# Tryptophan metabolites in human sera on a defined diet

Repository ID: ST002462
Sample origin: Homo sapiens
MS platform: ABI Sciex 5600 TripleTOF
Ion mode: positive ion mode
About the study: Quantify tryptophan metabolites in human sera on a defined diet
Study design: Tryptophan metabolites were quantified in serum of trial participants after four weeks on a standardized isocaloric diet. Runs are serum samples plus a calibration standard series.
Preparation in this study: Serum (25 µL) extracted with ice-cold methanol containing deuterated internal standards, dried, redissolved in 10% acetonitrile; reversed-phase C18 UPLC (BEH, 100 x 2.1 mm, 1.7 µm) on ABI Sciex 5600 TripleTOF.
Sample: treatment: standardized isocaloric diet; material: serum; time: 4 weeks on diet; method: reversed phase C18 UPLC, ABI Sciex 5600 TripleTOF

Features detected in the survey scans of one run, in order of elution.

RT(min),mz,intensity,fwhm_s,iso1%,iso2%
18.59,467.418,1.9e2,18,-,-
18.59,396.372,1.7e2,14,-,-
18.59,489.410,1.7e2,34,-,-
18.59,380.289,1.4e2,14,-,-
18.59,447.391,1.3e2,37,-,-
18.59,309.238,1.3e2,14,-,-
18.59,361.207,1.2e2,12,-,-
18.59,293.240,1.1e2,21,-,-
18.59,242.307,1.0e2,25,-,-
18.59,356.834,9.3e1,9,-,-
18.59,275.192,8.2e1,37,-,-
18.59,405.417,7.9e1,37,-,-
18.59,429.310,7.7e1,21,-,-
18.59,326.414,6.7e1,18,-,-
18.59,373.310,6.0e1,14,-,-
18.63,385.378,3.6e2,71,-,-
18.63,390.815,2.2e2,44,-,-
18.63,420.365,8.1e1,23,-,-
18.63,307.185,7.4e1,14,-,-
18.63,234.116,7.2e1,57,-,-
18.63,235.193,7.1e1,48,-,-
18.63,315.290,6.9e1,28,-,-
18.63,424.323,6.7e1,11,-,-
18.63,218.131,6.2e1,30,-,-
18.63,280.192,6.2e1,25,-,-
18.63,378.870,5.6e1,23,-,-
18.63,355.111,5.5e1,32,-,-
18.63,271.218,4.8e1,16,-,-
18.63,203.200,4.8e1,23,-,-
18.63,257.161,3.2e1,14,-,-
18.67,308.328,2.9e2,14,-,-
18.67,479.385,2.6e2,18,-,-
18.67,391.377,2.3e2,28,-,-
18.67,447.433,1.9e2,16,-,-
18.67,391.823,1.7e2,16,-,-
18.67,351.286,1.4e2,12,-,-
18.67,407.800,1.3e2,28,-,-
18.67,339.383,1.2e2,21,-,-
18.67,491.428,1.1e2,44,-,-
18.67,430.426,1.0e2,60,-,-
